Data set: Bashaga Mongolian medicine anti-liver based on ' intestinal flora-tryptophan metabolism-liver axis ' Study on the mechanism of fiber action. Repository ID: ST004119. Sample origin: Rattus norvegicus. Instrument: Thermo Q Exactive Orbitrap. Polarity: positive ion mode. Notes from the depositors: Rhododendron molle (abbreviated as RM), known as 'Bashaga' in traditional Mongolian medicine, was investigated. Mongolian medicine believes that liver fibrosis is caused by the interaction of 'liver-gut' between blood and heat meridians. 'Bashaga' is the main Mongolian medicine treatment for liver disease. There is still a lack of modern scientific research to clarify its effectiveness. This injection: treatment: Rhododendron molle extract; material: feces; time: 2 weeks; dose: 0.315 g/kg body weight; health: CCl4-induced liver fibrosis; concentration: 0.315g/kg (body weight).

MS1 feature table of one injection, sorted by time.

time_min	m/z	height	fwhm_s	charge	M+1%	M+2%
2.45	220.1180	1.5e6	11	-	-	-
2.45	146.1540	1.4e6	9	-	-	-
2.45	154.0863	1.4e6	9	-	-	-
2.45	266.1598	1.4e6	9	-	-	-
2.45	144.1020	1.4e6	9	-	-	-
2.45	146.1177	1.1e6	9	-	-	-
2.45	219.1340	9.8e5	9	-	-	-
2.45	137.0591	9.8e5	9	-	-	-
2.45	218.1388	9.7e5	9	-	-	-
2.45	174.1126	9.3e5	17	-	-	-
2.45	234.1337	9.1e5	11	-	-	-
2.45	154.0500	9.1e5	9	-	-	-
2.45	258.1086	8.7e5	9	-	-	-
2.45	204.1231	8.5e5	13	-	-	-
2.45	201.1235	8.1e5	9	-	-	-
2.45	288.1442	8.1e5	9	-	-	-
2.45	245.1496	8.1e5	7	-	-	-
2.45	280.1391	8.0e5	11	-	-	-
2.45	159.1130	8.0e5	9	-	-	-
2.45	158.1177	7.9e5	9	-	-	-
2.45	315.1549	7.2e5	11	-	-	-
2.45	192.1596	7.2e5	7	-	-	-
2.45	307.1499	7.1e5	13	-	-	-
2.45	222.0874	6.8e5	13	-	-	-
2.45	262.1287	6.7e5	9	-	-	-
2.45	320.1451	6.6e5	9	-	-	-
2.45	152.0707	6.5e5	13	-	-	-
2.45	112.0509	5.8e5	11	-	-	-
2.45	230.1136	5.8e5	11	-	-	-
2.45	123.0556	5.8e5	11	-	-	-
2.45	276.1554	5.8e5	9	-	-	-
2.45	236.1493	5.4e5	9	-	-	-
2.45	128.0708	5.2e5	11	-	-	-
2.45	157.0973	5.2e5	9	-	-	-
2.45	170.0812	5.2e5	11	-	-	-
2.45	182.0814	4.4e5	11	-	-	-
2.45	248.1492	4.3e5	11	-	-	-
2.45	270.1337	4.3e5	7	-	-	-
2.45	199.1191	4.3e5	9	-	-	-
2.45	241.1295	4.2e5	9	-	-	-
2.45	216.1232	4.2e5	13	-	-	-
2.45	233.1132	4.1e5	9	-	-	-
2.45	232.1181	4.1e5	9	-	-	-
2.45	126.0916	4.0e5	9	-	-	-
2.45	259.1290	3.9e5	11	-	-	-
2.45	263.1602	3.9e5	13	-	-	-
2.45	254.1248	3.8e5	9	-	-	-
2.45	146.0925	3.8e5	7	-	-	-
2.45	353.0167	3.8e5	9	-	-	-
2.45	213.1234	3.8e5	13	-	-	-
2.45	306.1544	3.6e5	13	-	-	-
2.45	224.1143	3.5e5	9	-	-	-
2.45	239.1389	3.5e5	13	-	-	-
2.45	176.0919	3.4e5	11	-	-	-
2.45	156.1021	3.3e5	11	-	-	-
2.45	214.1074	3.3e5	9	-	-	-
2.45	203.1140	3.3e5	9	-	-	-
2.45	289.1394	3.3e5	13	-	-	-
2.45	285.1445	3.2e5	10	-	-	-
2.45	247.1291	3.0e5	9	-	-	-
2.45	265.0005	2.8e5	13	-	-	-
2.45	273.1445	2.6e5	13	-	-	-
2.45	190.1187	2.6e5	9	-	-	-
2.45	301.1506	2.6e5	11	-	-	-
2.45	261.1446	2.5e5	11	-	-	-
2.45	215.1391	2.5e5	9	-	-	-
2.45	196.0606	2.4e5	19	-	-	-
2.45	184.0970	2.4e5	10	-	-	-
2.45	213.0871	2.4e5	7	-	-	-
2.45	227.1391	2.4e5	9	-	-	-
2.45	115.0506	2.4e5	11	-	-	-
2.45	275.1237	2.3e5	11	-	-	-
2.45	322.1497	2.3e5	17	-	-	-
2.45	183.1129	2.3e5	15	-	-	-
2.45	260.1495	2.3e5	9	-	-	-
2.45	203.1026	2.2e5	9	-	-	-
2.45	244.0929	2.2e5	9	-	-	-
2.45	195.1130	2.1e5	9	-	-	-
2.45	225.1233	2.1e5	7	-	-	-
2.49	238.1550	2.7e6	10	1	13	-
2.49	184.9645	1.8e6	10	-	-	-
2.49	230.9700	1.3e6	9	-	-	-
2.49	225.9910	1.1e6	9	-	-	-
2.49	202.9750	9.6e5	10	-	-	-
2.49	353.2070	4.4e5	11	-	-	-
2.49	207.9805	4.3e5	6	-	-	-
2.49	253.9859	3.6e5	8	-	-	-
2.49	336.1653	2.7e5	10	-	-	-
2.49	312.8841	2.2e5	10	-	-	-
2.49	229.9621	2.1e5	8	-	-	-
2.53	154.0612	1.2e6	10	-	-	-
2.53	283.1400	3.9e5	31	-	-	-
2.56	277.1394	1.2e6	14	1	11	-
2.56	336.1553	1.1e6	16	1	24	-
2.56	168.1132	9.5e5	14	-	-	-
2.56	206.1387	8.9e5	20	-	-	-
2.56	104.0533	8.3e5	8	-	-	-
2.56	109.0764	2.5e5	14	-	-	-
2.56	427.3571	2.4e5	52	-	-	-
2.56	249.1444	2.2e5	17	-	-	-
2.59	246.8623	1.4e6	10	-	-	-
2.59	171.9691	7.8e5	8	-	-	-
2.59	244.9856	7.3e5	8	-	-	-
2.59	189.9797	3.9e5	8	-	-	-
2.59	143.9744	3.6e5	8	-	-	-
2.59	274.9011	2.8e5	8	-	-	-
2.59	304.8916	2.6e5	8	-	-	-
2.59	128.9714	2.4e5	29	-	-	-
2.59	141.9831	2.2e5	27	-	-	-
2.63	171.1493	2.0e6	18	1	11	-
2.63	274.1033	1.3e6	10	-	-	-
2.63	145.1336	1.3e6	8	-	-	-
2.63	126.9722	1.2e6	54	-	-	-
2.63	140.9514	1.2e6	90	-	-	-
2.63	118.1230	5.4e5	12	-	-	-
2.63	199.9755	4.3e5	14	-	-	-
2.63	186.9563	3.5e5	50	-	-	-
2.63	145.0608	3.3e5	12	-	-	-
2.63	127.0505	3.2e5	12	-	-	-
2.63	183.9890	3.2e5	37	-	-	-
2.73	126.0916	1.5e6	8	-	-	-
2.73	320.1451	8.2e5	6	-	-	-
2.73	143.9592	7.6e5	8	-	-	-
2.76	232.1544	2.7e6	8	-	-	-
2.76	230.1388	2.5e6	10	-	-	-
2.76	250.1550	2.4e6	8	-	-	-
2.76	156.0656	2.4e6	10	-	-	-
2.76	130.0501	2.4e6	10	-	-	-
2.76	220.1004	2.3e6	8	-	-	-
2.76	168.0656	2.2e6	10	-	-	-
2.76	188.0919	2.1e6	15	-	-	-
2.76	227.1391	2.1e6	15	-	-	-
2.76	200.1031	2.0e6	10	-	-	-
2.76	247.1289	2.0e6	13	-	-	-
2.76	272.1243	2.0e6	10	-	-	-
2.76	144.1021	1.9e6	8	-	-	-
2.76	152.0708	1.7e6	13	-	-	-
2.76	202.1439	1.7e6	13	-	-	-
2.76	297.1445	1.7e6	13	-	-	-
2.76	245.1498	1.6e6	15	-	-	-
2.76	257.1496	1.5e6	15	-	-	-
2.76	291.1551	1.5e6	10	-	-	-
2.76	248.1493	1.5e6	10	-	-	-
2.76	146.1176	1.4e6	8	-	-	-
2.76	231.1340	1.4e6	10	-	-	-
2.76	218.0847	1.4e6	8	-	-	-
2.76	268.0929	1.4e6	6	-	-	-
2.76	329.1707	1.4e6	13	-	-	-
2.76	187.1079	1.3e6	8	-	-	-
2.76	243.1341	1.3e6	23	-	-	-
2.76	203.1392	1.3e6	13	-	-	-
2.76	190.1075	1.3e6	8	-	-	-
2.76	304.1503	1.3e6	8	-	-	-
2.76	215.1028	1.3e6	10	-	-	-
2.76	273.1445	1.2e6	15	-	-	-
2.76	174.1128	1.2e6	10	-	-	-
2.76	130.0865	1.2e6	15	-	-	-
2.76	270.0973	1.2e6	10	-	-	-
2.76	234.1337	1.1e6	10	-	-	-
2.76	172.1333	1.1e6	8	-	-	-
2.76	223.1079	1.1e6	13	-	-	-
2.76	233.1496	1.1e6	10	-	-	-
2.76	143.1180	1.1e6	8	-	-	-
2.76	140.1071	1.1e6	10	-	-	-
2.76	286.1399	1.0e6	13	-	-	-
2.76	275.1601	1.0e6	10	-	-	-
2.76	248.1243	1.0e6	8	-	-	-
2.76	174.0763	1.0e6	10	-	-	-
2.76	186.1126	9.9e5	10	-	-	-
2.76	217.1184	9.8e5	10	-	-	-
2.76	289.1395	9.7e5	15	-	-	-
2.76	162.0762	9.5e5	8	-	-	-
2.76	188.1282	8.7e5	25	-	-	-
2.76	303.1188	8.5e5	8	-	-	-
2.76	201.1235	8.5e5	15	-	-	-
2.76	226.0711	8.4e5	8	-	-	-
2.76	226.1552	8.3e5	8	-	-	-
2.76	247.1653	8.3e5	8	-	-	-
2.76	278.1248	8.2e5	8	-	-	-
2.76	224.0917	8.2e5	13	-	-	-
2.76	186.1239	8.2e5	10	-	-	-
2.76	305.1343	8.1e5	10	-	-	-
2.76	245.1134	8.0e5	13	-	-	-
2.76	202.1186	7.9e5	10	-	-	-
2.76	158.1178	7.9e5	10	-	-	-
2.76	282.1336	7.9e5	13	-	-	-
2.76	250.1648	7.9e5	8	-	-	-
2.76	302.1347	7.8e5	13	-	-	-
2.76	120.0659	7.8e5	8	-	-	-
2.76	276.1342	7.8e5	21	-	-	-
2.76	268.1041	7.6e5	8	-	-	-
2.76	216.1707	7.6e5	6	-	-	-
2.76	268.1543	7.3e5	10	-	-	-
2.76	200.1283	7.2e5	13	-	-	-
2.76	156.0770	7.0e5	25	-	-	-
2.76	114.0553	7.0e5	8	-	-	-
2.76	181.0973	7.0e5	13	-	-	-
2.76	126.0553	7.0e5	15	-	-	-
2.76	268.1295	7.0e5	17	-	-	-
2.76	245.1860	6.9e5	13	-	-	-
